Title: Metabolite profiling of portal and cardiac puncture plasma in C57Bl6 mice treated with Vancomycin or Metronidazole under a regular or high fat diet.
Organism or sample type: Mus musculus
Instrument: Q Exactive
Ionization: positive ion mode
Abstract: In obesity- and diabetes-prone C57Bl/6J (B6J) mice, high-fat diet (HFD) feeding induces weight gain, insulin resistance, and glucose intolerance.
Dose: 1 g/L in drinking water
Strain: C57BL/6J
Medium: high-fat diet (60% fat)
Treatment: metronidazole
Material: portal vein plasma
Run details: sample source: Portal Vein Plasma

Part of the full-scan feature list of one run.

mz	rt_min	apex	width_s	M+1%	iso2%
262.178	4.66	5.1e5	13	-	-
261.129	4.67	3.0e5	6	18	-
150.054	4.67	2.8e5	4	-	-
250.109	4.67	2.2e5	3	-	-
75.099	4.67	2.0e5	15	-	-
80.020	4.68	2.0e6	1	12	-
515.311	4.69	2.8e5	2	53	-
497.301	4.69	1.7e5	2	-	-
126.021	4.69	1.5e6	2	-	-
531.306	4.69	9.5e5	3	18	-
226.036	4.69	5.5e5	2	-	-
198.042	4.69	4.4e5	2	-	-
361.270	4.69	2.4e5	2	-	-
483.274	4.69	2.1e5	1	-	-
517.327	4.70	1.6e6	2	-	-
168.031	4.70	9.3e5	2	-	-
514.280	4.70	8.3e5	2	-	-
538.277	4.70	8.2e5	2	-	-
482.290	4.70	7.3e5	2	-	-
282.277	4.70	5.6e5	2	-	-
496.269	4.70	5.4e5	4	37	-
339.286	4.70	4.2e5	2	-	-
337.271	4.70	4.1e5	2	28	-
154.016	4.70	3.6e5	2	-	-
462.264	4.70	2.0e6	2	34	-
500.301	4.70	6.9e5	2	-	-
594.308	4.71	9.0e5	2	29	-
162.075	4.71	3.5e5	1	-	-
558.287	4.71	3.2e5	2	-	-
561.352	4.72	1.4e6	2	-	-
160.055	4.72	3.6e5	3	-	-
639.999	4.73	7.0e5	1	-	-
408.263	4.73	3.4e5	2	-	-
80.557	4.74	3.8e5	2	-	-
143.153	4.74	2.9e5	3	-	-
259.073	4.74	9.2e5	2	-	-
240.179	4.74	7.8e5	3	-	-
83.016	4.74	4.8e5	2	-	-
533.243	4.74	3.2e5	3	-	-
250.109	4.75	9.5e5	1	-	-
159.995	4.75	1.0e6	5	-	-
161.026	4.75	4.4e5	6	-	-
139.053	4.76	9.7e5	2	-	-
697.203	4.76	8.7e5	2	-	-
168.064	4.77	1.3e6	5	-	-
256.173	4.77	1.2e6	5	-	-
160.054	4.78	3.3e5	7	-	-
639.988	4.78	9.5e5	3	-	-
233.061	4.78	4.7e5	2	-	-
218.047	4.79	1.5e6	2	-	-
159.936	4.79	3.3e5	1	-	-
151.060	4.79	1.2e6	2	-	-
533.273	4.79	3.8e5	2	-	-
157.028	4.80	2.0e6	7	-	-
239.147	4.80	2.5e6	12	-	-
101.002	4.80	1.8e6	6	-	-
157.029	4.80	1.6e6	7	-	-
408.284	4.81	5.3e5	6	-	-
204.055	4.81	1.2e6	3	-	-
640.006	4.81	5.7e5	2	-	-
80.557	4.81	4.0e5	3	-	-
159.997	4.82	8.3e5	5	-	-
616.170	4.82	5.2e5	6	-	-
151.095	4.83	8.5e5	6	-	-
250.109	4.84	2.7e5	2	-	-
533.266	4.84	3.3e5	3	-	-
391.098	4.85	1.0e6	2	-	-
157.043	4.85	4.9e5	2	-	-
188.102	4.85	4.1e5	5	-	-
639.994	4.85	8.1e5	2	-	-
161.026	4.86	3.8e5	2	-	-
408.289	4.87	4.6e5	2	-	-
383.113	4.88	2.9e5	2	-	-
151.096	4.89	7.5e5	1	-	-
159.994	4.90	4.3e5	2	-	-
137.045	4.90	1.1e6	5	-	-
97.028	4.91	7.0e5	7	-	-
199.099	4.92	1.4e6	7	-	-
386.143	4.92	6.1e5	3	-	-
163.059	4.93	1.3e6	8	-	-
100.075	4.93	3.1e5	1	-	-
534.326	4.94	2.8e6	3	18	-
516.296	4.94	2.5e6	3	29	-
462.264	4.94	1.8e6	3	31	-
366.099	4.94	3.2e5	1	-	-
109.028	4.94	3.0e5	5	-	-
145.049	4.94	2.5e6	8	-	-
85.028	4.94	1.7e6	8	-	-
538.278	4.94	1.2e6	3	28	-
535.318	4.94	3.4e5	2	-	-
498.285	4.95	2.8e6	3	25	-
480.275	4.95	2.3e6	3	31	-
181.089	4.95	5.6e5	6	-	-
271.090	4.97	7.3e5	6	-	-
244.077	4.97	1.0e6	2	8	-
383.113	4.97	5.5e5	1	-	-
609.431	4.97	2.5e5	4	107	-
580.914	4.97	2.5e5	8	-	-
410.048	4.97	2.4e5	2	-	-
154.049	4.98	1.9e6	3	4	-
127.038	4.98	1.1e6	7	-	-
162.075	4.98	6.6e5	5	-	-
219.025	4.98	3.7e5	2	-	-
136.039	4.98	8.6e5	4	-	-
144.981	4.98	7.3e5	2	-	-
651.529	4.98	5.2e5	3	-	-
342.137	4.98	3.4e5	2	-	-
275.991	4.98	2.3e5	2	-	-
360.147	4.98	2.1e5	1	-	-
140.081	4.98	2.1e5	2	-	-
169.027	4.98	2.0e5	2	-	-
580.412	4.99	3.9e5	5	-	-
204.085	4.99	2.4e5	3	-	-
154.062	4.99	2.6e5	2	-	-
130.049	4.99	2.1e5	1	-	-
344.080	4.99	3.3e5	2	-	-
652.532	4.99	2.9e5	3	-	-
283.173	4.99	2.6e5	2	-	-
140.999	5.00	4.4e5	9	-	-
623.498	5.01	2.8e5	3	-	-
341.302	5.01	2.5e5	2	-	-
227.149	5.01	5.8e5	5	-	-
118.064	5.01	2.9e5	61	-	-
625.514	5.02	1.1e6	4	40	-
551.893	5.02	3.6e5	2	-	-
159.999	5.02	1.8e5	3	-	-
551.392	5.03	4.4e5	5	26	-
613.513	5.03	2.0e5	3	-	-
660.967	5.03	2.0e5	2	-	-
79.018	5.04	2.5e6	2	-	-
534.326	5.04	2.9e5	3	-	-
498.285	5.04	2.6e5	3	48	-
516.296	5.04	3.3e5	3	17	-
114.091	5.04	2.0e5	8	-	-
599.499	5.05	2.4e6	3	46	-
630.543	5.05	3.7e5	5	32	-
551.894	5.05	3.0e5	2	38	-
480.275	5.05	6.3e5	3	23	-
83.060	5.07	9.2e5	22	-	-
522.371	5.07	4.1e5	6	69	-
603.531	5.08	2.7e6	3	41	13
601.515	5.08	9.3e5	3	38	-
631.444	5.08	4.5e5	7	-	-
660.465	5.08	3.1e5	6	37	-
268.102	5.08	1.6e6	5	14	-
152.056	5.08	4.0e5	5	-	-
474.324	5.08	3.1e5	5	-	-
466.172	5.09	2.3e5	3	-	-
494.204	5.09	1.8e5	2	-	-
631.946	5.10	3.6e5	5	39	-
172.096	5.10	2.5e5	6	-	-
575.499	5.11	1.4e6	4	45	-
577.516	5.11	3.2e5	3	47	-
190.106	5.11	2.1e5	6	-	-
416.282	5.12	3.8e5	6	-	-
493.350	5.12	2.9e5	5	50	-
151.096	5.12	7.3e5	76	-	-
256.174	5.12	5.8e5	26	12	-
202.052	5.12	2.4e5	5	-	-
74.096	5.12	2.3e6	2	-	-
81.025	5.13	5.6e5	2	-	-
391.098	5.13	4.0e5	3	17	-
85.039	5.14	2.1e5	25	-	-
602.425	5.14	5.2e5	8	77	-
711.498	5.14	2.2e5	8	97	-
74.096	5.15	2.5e6	2	-	-
263.072	5.16	5.8e5	11	-	-
283.173	5.16	9.8e5	8	-	-
81.025	5.16	4.6e5	2	-	-
219.025	5.17	2.0e5	5	-	-
300.199	5.17	2.2e6	8	14	-
573.404	5.17	4.9e5	8	-	-
240.179	5.17	4.3e5	29	-	-
204.055	5.17	3.6e5	6	21	-
544.886	5.17	2.6e5	7	-	-
328.230	5.18	3.9e5	8	-	-
682.979	5.18	3.4e5	5	-	-
342.137	5.18	2.3e5	1	-	-
240.151	5.18	1.8e5	21	-	-
166.071	5.18	3.8e5	5	-	-
320.094	5.19	5.7e5	5	13	-
573.906	5.19	3.4e5	6	-	-
358.241	5.19	3.0e5	6	18	-
305.154	5.19	1.8e5	6	-	-
158.026	5.19	1.2e6	75	-	-
298.112	5.19	9.9e5	7	11	-
284.204	5.19	4.0e5	19	17	-
653.959	5.19	3.6e5	7	-	-
196.125	5.19	1.7e5	59	-	-
130.060	5.21	4.1e5	27	-	-
544.384	5.21	4.5e5	7	23	-
280.148	5.21	4.1e5	7	14	-
273.046	5.22	6.2e5	8	-	-
682.477	5.22	3.9e5	8	-	-
223.987	5.22	2.7e5	66	-	-
103.050	5.22	2.3e5	8	-	-
653.458	5.23	4.7e5	8	32	-
80.020	5.26	1.2e6	2	-	-
260.073	5.26	6.2e5	10	-	-
81.025	5.26	3.2e5	3	-	-
